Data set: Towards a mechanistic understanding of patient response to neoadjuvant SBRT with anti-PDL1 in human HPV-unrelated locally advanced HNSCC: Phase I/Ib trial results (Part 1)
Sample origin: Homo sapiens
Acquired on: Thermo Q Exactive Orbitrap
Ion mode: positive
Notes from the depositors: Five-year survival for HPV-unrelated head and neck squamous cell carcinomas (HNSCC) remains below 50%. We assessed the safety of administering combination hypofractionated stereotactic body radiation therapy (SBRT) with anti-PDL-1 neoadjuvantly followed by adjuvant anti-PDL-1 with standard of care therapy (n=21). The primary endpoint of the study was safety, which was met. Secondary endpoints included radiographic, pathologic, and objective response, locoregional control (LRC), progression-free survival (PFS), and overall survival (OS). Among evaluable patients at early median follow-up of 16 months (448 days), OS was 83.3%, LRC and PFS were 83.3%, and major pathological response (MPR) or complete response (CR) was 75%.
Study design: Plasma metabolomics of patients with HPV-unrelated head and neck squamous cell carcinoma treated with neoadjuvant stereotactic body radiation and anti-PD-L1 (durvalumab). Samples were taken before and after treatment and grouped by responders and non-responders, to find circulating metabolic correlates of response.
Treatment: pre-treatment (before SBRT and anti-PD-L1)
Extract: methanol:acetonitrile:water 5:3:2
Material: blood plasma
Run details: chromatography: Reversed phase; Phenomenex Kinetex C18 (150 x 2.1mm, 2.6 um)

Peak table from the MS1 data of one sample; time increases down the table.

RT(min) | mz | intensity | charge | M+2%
3.62 | 155.081 | 3.3e4 | - | -
3.62 | 114.043 | 3.1e4 | - | -
3.62 | 70.041 | 3.0e4 | - | -
3.62 | 84.069 | 2.9e4 | - | -
3.62 | 88.096 | 2.5e4 | - | -
3.62 | 100.087 | 2.5e4 | - | -
3.62 | 94.041 | 2.3e4 | - | -
3.62 | 185.082 | 2.2e4 | - | -
3.62 | 166.134 | 2.2e4 | - | -
3.62 | 146.048 | 2.1e4 | - | -
3.62 | 159.113 | 1.7e4 | - | -
3.62 | 78.011 | 1.6e4 | - | -
3.63 | 151.098 | 2.5e5 | 1 | -
3.63 | 138.103 | 1.9e5 | - | -
3.63 | 165.113 | 1.4e5 | - | -
3.63 | 113.108 | 1.3e5 | - | -
3.63 | 125.107 | 8.9e4 | - | -
3.63 | 155.129 | 8.8e4 | - | -
3.63 | 125.054 | 7.4e4 | - | -
3.63 | 181.108 | 7.0e4 | - | -
3.63 | 593.157 | 6.7e4 | - | -
3.63 | 142.097 | 6.5e4 | - | -
3.63 | 139.098 | 6.3e4 | - | -
3.63 | 101.108 | 6.3e4 | - | -
3.63 | 225.060 | 4.5e4 | - | -
3.63 | 241.119 | 4.1e4 | - | -
3.63 | 245.114 | 3.6e4 | - | -
3.63 | 180.124 | 3.4e4 | - | -
3.63 | 239.104 | 3.3e4 | - | -
3.63 | 164.118 | 3.2e4 | - | -
3.63 | 144.077 | 3.1e4 | - | -
3.63 | 152.071 | 2.8e4 | - | -
3.63 | 137.107 | 2.6e4 | - | -
3.63 | 191.129 | 2.6e4 | - | -
3.63 | 611.167 | 2.4e4 | - | -
3.63 | 156.113 | 2.4e4 | - | -
3.63 | 253.216 | 2.3e4 | - | -
3.63 | 157.097 | 2.3e4 | - | -
3.63 | 178.117 | 2.1e4 | - | -
3.63 | 109.051 | 2.0e4 | - | -
3.63 | 199.180 | 2.0e4 | - | -
3.63 | 297.242 | 2.0e4 | - | -
3.63 | 268.263 | 1.9e4 | - | -
3.63 | 98.097 | 1.8e4 | - | -
3.63 | 86.074 | 1.6e4 | - | -
3.63 | 128.118 | 2.7e5 | 1 | -
3.63 | 519.138 | 9.4e4 | - | -
3.63 | 152.118 | 7.3e4 | - | -
3.63 | 667.175 | 4.6e4 | - | -
3.63 | 179.129 | 4.5e4 | - | -
3.63 | 169.145 | 3.9e4 | - | -
3.63 | 139.123 | 3.3e4 | - | -
3.63 | 154.134 | 3.1e4 | - | -
3.63 | 116.046 | 2.8e4 | - | -
3.63 | 464.130 | 2.8e4 | - | -
3.63 | 281.164 | 1.8e4 | - | -
3.63 | 168.065 | 1.8e4 | - | -
3.64 | 153.113 | 2.4e5 | - | -
3.64 | 99.092 | 2.0e5 | - | -
3.64 | 140.118 | 1.1e5 | - | -
3.64 | 167.129 | 8.6e4 | - | -
3.64 | 136.022 | 6.0e4 | - | -
3.64 | 114.103 | 5.8e4 | - | -
3.64 | 192.124 | 5.2e4 | - | -
3.64 | 73.077 | 3.2e4 | - | -
3.64 | 127.123 | 2.7e4 | - | -
3.64 | 173.078 | 2.5e4 | - | -
3.64 | 125.095 | 1.9e4 | - | -
3.65 | 86.080 | 1.1e5 | - | -
3.65 | 66.035 | 4.0e4 | - | -
3.65 | 281.247 | 1.9e4 | - | -
3.65 | 67.043 | 1.6e4 | - | -
3.65 | 131.053 | 1.6e4 | - | -
3.66 | 133.051 | 7.6e4 | - | -
3.66 | 225.098 | 4.9e4 | - | -
3.66 | 112.095 | 4.4e4 | - | -
3.66 | 143.081 | 4.4e4 | - | -
3.66 | 100.053 | 4.0e4 | - | -
3.66 | 164.094 | 2.7e4 | - | -
3.66 | 322.077 | 2.7e4 | - | -
3.66 | 241.074 | 2.6e4 | - | -
3.66 | 374.098 | 2.1e4 | - | -
3.66 | 165.041 | 2.0e4 | - | -
3.66 | 85.053 | 1.8e4 | - | -
3.66 | 206.103 | 1.1e5 | - | -
3.66 | 137.046 | 1.1e5 | - | -
3.66 | 355.069 | 5.9e4 | - | -
3.66 | 255.232 | 3.7e4 | - | -
3.66 | 594.157 | 3.4e4 | - | -
3.66 | 118.040 | 2.3e4 | - | -
3.66 | 208.083 | 2.1e4 | - | -
3.66 | 142.050 | 1.6e4 | - | -
3.67 | 96.069 | 2.8e5 | - | -
3.67 | 126.066 | 2.8e5 | - | -
3.67 | 135.067 | 2.8e5 | 1 | -
3.67 | 112.051 | 2.7e5 | - | -
3.67 | 111.056 | 2.7e5 | 1 | 22
3.67 | 114.075 | 2.5e5 | - | -
3.67 | 200.093 | 2.1e5 | 1 | -
3.67 | 140.045 | 2.1e5 | - | -
3.67 | 167.093 | 2.1e5 | - | -
3.67 | 98.048 | 2.0e5 | - | -
3.67 | 202.108 | 1.9e5 | - | -
3.67 | 177.113 | 1.8e5 | - | -
3.67 | 154.061 | 1.4e5 | - | -
3.67 | 174.090 | 1.4e5 | - | -
3.67 | 181.072 | 1.4e5 | - | -
3.67 | 159.066 | 1.1e5 | - | -
3.67 | 164.082 | 1.1e5 | - | -
3.67 | 127.050 | 1.1e5 | - | -
3.67 | 204.088 | 9.8e4 | - | -
3.67 | 151.074 | 9.4e4 | - | -
3.67 | 180.077 | 9.1e4 | - | -
3.67 | 205.108 | 9.0e4 | - | -
3.67 | 100.076 | 8.1e4 | - | -
3.67 | 106.040 | 8.0e4 | - | -
3.67 | 139.061 | 7.9e4 | - | -
3.67 | 165.090 | 7.6e4 | - | -
3.67 | 211.082 | 7.1e4 | - | -
3.67 | 193.072 | 7.1e4 | - | -
3.67 | 198.087 | 7.0e4 | - | -
3.67 | 153.077 | 6.9e4 | - | -
3.67 | 126.055 | 6.6e4 | - | -
3.67 | 166.061 | 6.5e4 | - | -
3.67 | 127.039 | 5.7e4 | - | -
3.67 | 158.092 | 5.4e4 | - | -
3.67 | 162.077 | 5.1e4 | - | -
3.67 | 153.085 | 5.0e4 | - | -
3.67 | 147.079 | 4.9e4 | - | -
3.67 | 220.083 | 4.8e4 | - | -
3.67 | 86.037 | 4.6e4 | - | -
3.67 | 169.072 | 3.9e4 | - | -
3.67 | 114.068 | 3.9e4 | - | -
3.67 | 142.086 | 3.6e4 | - | -
3.67 | 97.060 | 3.3e4 | - | -
3.67 | 234.098 | 3.2e4 | - | -
3.67 | 125.035 | 3.1e4 | - | -
3.67 | 189.101 | 3.0e4 | - | -
3.67 | 230.103 | 2.3e4 | - | -
3.67 | 176.082 | 2.2e4 | - | -
3.67 | 106.053 | 2.2e4 | - | -
3.67 | 75.032 | 2.0e4 | - | -
3.67 | 194.112 | 2.0e4 | - | -
3.67 | 243.135 | 1.9e4 | - | -
3.68 | 100.051 | 2.9e5 | - | -
3.68 | 82.053 | 2.0e5 | - | -
3.68 | 129.066 | 1.8e5 | - | -
3.68 | 97.040 | 1.7e5 | - | -
3.68 | 123.079 | 1.4e5 | - | -
3.68 | 445.120 | 1.2e5 | 1 | -
3.68 | 93.045 | 1.1e5 | - | -
3.68 | 117.030 | 8.8e4 | - | -
3.68 | 151.061 | 8.1e4 | - | -
3.68 | 88.040 | 7.8e4 | - | -
3.68 | 128.082 | 7.5e4 | - | -
3.68 | 156.040 | 7.5e4 | - | -
3.68 | 172.071 | 7.4e4 | - | -
3.68 | 157.061 | 6.1e4 | - | -
3.68 | 82.029 | 4.9e4 | - | -
3.68 | 100.027 | 4.9e4 | - | -
3.68 | 170.056 | 4.6e4 | - | -
3.68 | 110.035 | 4.2e4 | - | -
3.68 | 186.087 | 3.8e4 | - | -
3.68 | 155.069 | 3.7e4 | - | -
3.68 | 155.118 | 3.3e4 | - | -
3.68 | 179.056 | 3.2e4 | - | -
3.68 | 101.048 | 3.0e4 | - | -
3.68 | 164.094 | 2.7e4 | - | -
3.68 | 197.067 | 2.6e4 | - | -
3.68 | 271.226 | 2.5e4 | - | -
3.68 | 298.081 | 2.4e4 | - | -
3.68 | 127.074 | 2.3e4 | - | -
3.68 | 206.067 | 2.1e4 | - | -
3.68 | 139.106 | 2.0e4 | - | -
3.68 | 153.066 | 2.0e4 | - | -
3.68 | 221.103 | 1.5e4 | - | -
3.68 | 89.507 | 4.2e4 | - | -
3.68 | 97.053 | 4.1e4 | - | -
3.69 | 217.104 | 4.1e4 | - | -
3.69 | 628.193 | 2.2e4 | - | -
3.69 | 82.946 | 4.9e4 | - | -
3.69 | 213.983 | 2.0e4 | - | -
3.70 | 80.949 | 1.5e5 | - | -
3.70 | 119.082 | 3.0e4 | - | -
3.70 | 86.084 | 2.7e4 | - | -
3.70 | 96.922 | 2.5e4 | - | -
3.70 | 135.092 | 1.5e4 | - | -
3.71 | 72.082 | 1.1e5 | - | -
3.71 | 98.097 | 2.3e4 | - | -
3.71 | 121.040 | 2.1e4 | - | -
3.71 | 92.027 | 1.5e4 | - | -
3.71 | 72.058 | 1.5e4 | - | -
3.71 | 115.050 | 3.0e5 | - | -
3.71 | 109.051 | 1.6e4 | - | -
3.72 | 70.049 | 1.3e4 | - | -
3.72 | 129.055 | 1.2e4 | - | -
3.72 | 173.078 | 2.3e4 | - | -
3.72 | 116.107 | 2.2e4 | - | -
3.72 | 234.098 | 2.1e4 | - | -
3.72 | 83.074 | 2.1e4 | - | -
3.72 | 159.113 | 2.0e4 | - | -
3.72 | 281.165 | 1.6e4 | - | -
3.72 | 158.154 | 1.5e4 | - | -
3.73 | 86.037 | 2.8e4 | - | -
3.73 | 164.094 | 2.3e4 | - | -
3.73 | 96.081 | 1.8e4 | - | -
3.73 | 206.067 | 1.4e4 | - | -
3.74 | 147.079 | 3.0e4 | - | -
3.74 | 121.975 | 2.2e4 | - | -
3.74 | 175.061 | 1.8e4 | - | -
3.74 | 338.341 | 4.7e4 | - | -
3.74 | 254.248 | 2.8e4 | - | -
3.74 | 554.175 | 2.0e4 | - | -
3.74 | 368.425 | 2.0e4 | - | -
3.76 | 840.525 | 2.5e4 | - | -
3.76 | 866.540 | 1.8e4 | - | -
3.76 | 782.059 | 1.6e4 | - | -
3.77 | 797.586 | 1.8e4 | - | -
3.77 | 88.068 | 1.6e4 | - | -
3.78 | 89.069 | 1.9e5 | - | -
3.78 | 226.951 | 1.7e5 | - | -
3.78 | 158.964 | 1.1e5 | - | -
3.78 | 216.922 | 7.9e4 | - | -
3.78 | 132.003 | 4.1e4 | - | -
3.78 | 135.003 | 1.7e4 | - | -
3.78 | 90.977 | 2.4e5 | - | -
3.78 | 725.556 | 3.1e4 | - | -
3.78 | 500.274 | 3.0e4 | - | -
3.78 | 830.564 | 2.2e4 | - | -
3.79 | 130.159 | 1.9e5 | - | -
3.79 | 103.956 | 1.3e5 | - | -
3.79 | 192.062 | 1.2e5 | - | -
3.79 | 88.113 | 1.2e5 | - | -
3.79 | 804.550 | 1.2e5 | 1 | -
3.79 | 185.023 | 1.1e5 | - | -
3.79 | 113.518 | 1.0e5 | - | -
3.79 | 115.557 | 9.1e4 | - | -
3.79 | 227.154 | 8.6e4 | - | -
3.79 | 173.067 | 8.3e4 | - | -
3.79 | 225.138 | 8.1e4 | - | -
3.79 | 198.010 | 7.8e4 | - | -
3.79 | 150.128 | 6.2e4 | - | -
3.79 | 146.118 | 4.9e4 | - | -
3.79 | 118.123 | 4.7e4 | - | -
3.79 | 770.566 | 4.1e4 | - | -
3.79 | 75.101 | 4.0e4 | - | -
3.79 | 169.046 | 3.9e4 | - | -
3.79 | 828.551 | 3.5e4 | - | -
3.79 | 194.154 | 3.5e4 | - | -
3.79 | 798.538 | 3.0e4 | - | -
3.80 | 224.988 | 2.3e5 | - | -
3.80 | 398.761 | 2.3e5 | 2 | -
3.80 | 780.552 | 2.1e5 | - | -
3.80 | 111.541 | 2.1e5 | - | -
3.80 | 124.544 | 1.9e5 | - | -
3.80 | 102.533 | 1.7e5 | - | -
3.80 | 123.046 | 1.0e5 | - | -
3.80 | 549.111 | 6.6e4 | - | -
3.80 | 123.545 | 6.0e4 | - | -
3.80 | 94.544 | 6.0e4 | - | -
3.80 | 143.060 | 5.7e4 | - | -
3.80 | 412.293 | 5.7e4 | - | -
3.80 | 86.097 | 5.6e4 | - | -
3.80 | 132.102 | 5.6e4 | - | -
3.80 | 113.036 | 5.4e4 | - | -
3.80 | 182.033 | 4.9e4 | - | -
3.80 | 768.552 | 4.1e4 | - | -
3.80 | 399.769 | 2.8e5 | 2 | -
3.80 | 412.777 | 2.0e5 | 2 | -
3.80 | 354.932 | 1.9e5 | - | -
3.80 | 271.658 | 1.8e5 | - | -
3.80 | 756.553 | 1.8e5 | - | -
3.80 | 410.761 | 1.7e5 | 2 | -
3.80 | 221.994 | 1.2e5 | - | -
3.80 | 182.962 | 1.2e5 | - | -
3.80 | 288.160 | 1.0e5 | - | -
3.80 | 558.295 | 6.0e4 | - | -
3.80 | 74.531 | 6.0e4 | - | -
3.80 | 226.216 | 5.4e4 | - | -
3.80 | 407.276 | 4.3e4 | - | -
3.81 | 104.031 | 2.5e5 | - | -
3.81 | 82.639 | 1.2e5 | - | -
3.81 | 785.651 | 1.1e5 | - | -
3.81 | 292.171 | 9.8e4 | - | -
3.81 | 391.778 | 9.4e4 | - | -
3.81 | 82.023 | 9.4e4 | - | -
3.81 | 166.064 | 7.0e4 | - | -
3.82 | 138.055 | 2.7e5 | - | -
3.82 | 675.543 | 2.7e5 | 1 | -
3.82 | 343.787 | 2.3e5 | - | -
3.82 | 749.588 | 2.0e5 | - | -
3.82 | 781.555 | 1.7e5 | - | -
3.82 | 689.558 | 1.4e5 | 1 | -
3.82 | 274.092 | 1.2e5 | - | -
3.82 | 125.000 | 1.1e5 | - | -
3.82 | 811.667 | 1.1e5 | - | -
3.82 | 772.583 | 9.8e4 | - | -
3.82 | 759.635 | 9.2e4 | - | -
3.82 | 796.580 | 7.8e4 | - | -
3.82 | 510.355 | 7.6e4 | - | -
3.82 | 132.531 | 2.7e5 | - | -
3.82 | 180.044 | 2.4e5 | - | -
3.82 | 110.522 | 2.2e5 | - | -
3.82 | 119.014 | 1.8e5 | - | -
3.82 | 746.568 | 1.6e5 | - | -
3.82 | 203.066 | 1.4e5 | - | -
3.82 | 757.556 | 1.3e5 | - | -
3.82 | 301.168 | 1.2e5 | - | -
3.82 | 87.510 | 1.2e5 | - | -
3.82 | 83.486 | 1.1e5 | - | -
3.82 | 191.014 | 1.1e5 | - | -
3.82 | 110.009 | 1.1e5 | - | -
3.82 | 814.684 | 1.0e5 | - | -
3.82 | 131.024 | 8.4e4 | - | -
3.82 | 732.552 | 7.4e4 | - | -
3.82 | 272.159 | 6.8e4 | - | -
3.82 | 129.524 | 6.3e4 | - | -
3.82 | 183.010 | 6.2e4 | - | -
3.83 | 166.991 | 1.6e5 | - | -
3.83 | 342.278 | 1.6e5 | 2 | -
3.83 | 90.508 | 1.4e5 | - | -
3.83 | 82.066 | 1.3e5 | - | -
3.83 | 137.037 | 1.3e5 | - | -
3.83 | 813.683 | 1.1e5 | - | -
3.83 | 131.021 | 1.0e5 | - | -
3.83 | 205.017 | 8.8e4 | - | -
3.83 | 502.292 | 7.1e4 | - | -
3.83 | 287.633 | 2.8e5 | - | -
3.83 | 110.522 | 2.4e5 | - | -
3.83 | 702.561 | 2.2e5 | - | -
3.83 | 237.020 | 2.2e5 | - | -
3.83 | 280.655 | 2.0e5 | - | -
3.83 | 570.355 | 1.8e5 | 1 | -
3.83 | 181.014 | 1.7e5 | - | -
3.83 | 124.956 | 1.6e5 | - | -
3.83 | 545.342 | 1.6e5 | - | -
3.83 | 380.256 | 1.5e5 | - | -
3.83 | 352.291 | 1.3e5 | - | -
3.83 | 329.270 | 1.3e5 | - | -
3.83 | 133.993 | 1.3e5 | - | -
3.83 | 192.022 | 1.2e5 | - | -
3.83 | 288.633 | 1.1e5 | - | -
3.83 | 108.523 | 1.1e5 | - | -
3.83 | 285.131 | 9.7e4 | - | -
3.83 | 207.017 | 8.3e4 | - | -
3.83 | 336.278 | 8.2e4 | - | -
3.83 | 185.055 | 8.1e4 | - | -
3.83 | 812.671 | 7.7e4 | - | -
3.84 | 194.525 | 2.9e5 | - | -
3.84 | 196.017 | 1.5e5 | - | -
3.84 | 865.341 | 1.4e5 | - | -
3.84 | 352.224 | 1.3e5 | - | -
3.84 | 141.983 | 1.2e5 | - | -
3.84 | 547.358 | 1.1e5 | - | -
3.84 | 213.983 | 1.0e5 | - | -
3.84 | 211.513 | 1.0e5 | - | -
3.84 | 166.004 | 9.4e4 | - | -
3.84 | 150.988 | 8.7e4 | - | -
3.84 | 202.509 | 8.2e4 | - | -
3.84 | 108.962 | 7.9e4 | - | -
3.84 | 518.322 | 7.8e4 | - | -
3.85 | 109.023 | 2.1e5 | - | -
3.85 | 168.999 | 1.7e5 | - | -
3.85 | 196.993 | 1.3e5 | - | -
3.85 | 498.345 | 9.8e4 | - | -
3.85 | 132.035 | 9.3e4 | - | -
3.85 | 85.068 | 8.5e4 | - | -
3.85 | 287.134 | 8.1e4 | - | -
3.85 | 227.485 | 7.5e4 | - | -
3.85 | 288.641 | 7.0e4 | - | -
3.85 | 867.353 | 6.8e4 | - | -
3.85 | 193.999 | 5.9e4 | - | -
3.85 | 91.505 | 5.8e4 | - | -
3.85 | 116.524 | 2.7e5 | - | -
3.85 | 568.339 | 1.9e5 | - | -
3.85 | 171.076 | 9.7e4 | - | -
3.85 | 89.069 | 5.7e4 | - | -
3.86 | 125.530 | 2.0e5 | - | -
3.86 | 98.513 | 1.9e5 | - | -
3.86 | 112.520 | 5.6e4 | - | -
3.87 | 83.081 | 1.1e5 | - | -
3.87 | 97.040 | 4.2e4 | - | -
3.87 | 377.045 | 3.5e4 | - | -
3.87 | 150.996 | 2.0e5 | - | -
3.87 | 217.104 | 9.1e4 | - | -
3.87 | 569.342 | 8.4e4 | - | -
3.87 | 657.226 | 7.6e4 | - | -
3.87 | 166.983 | 4.4e4 | - | -
3.87 | 143.011 | 4.4e4 | - | -
3.87 | 137.987 | 3.8e4 | - | -
3.87 | 125.964 | 3.6e4 | - | -
3.88 | 512.334 | 2.9e5 | 1 | -
3.88 | 156.991 | 2.3e5 | - | -
3.88 | 140.011 | 1.8e5 | - | -
3.88 | 184.985 | 1.1e5 | - | -
3.88 | 158.986 | 1.1e5 | - | -
3.88 | 172.956 | 1.1e5 | - | -
3.88 | 494.324 | 1.0e5 | - | -
3.88 | 363.996 | 7.0e4 | - | -
3.88 | 370.023 | 6.6e4 | - | -
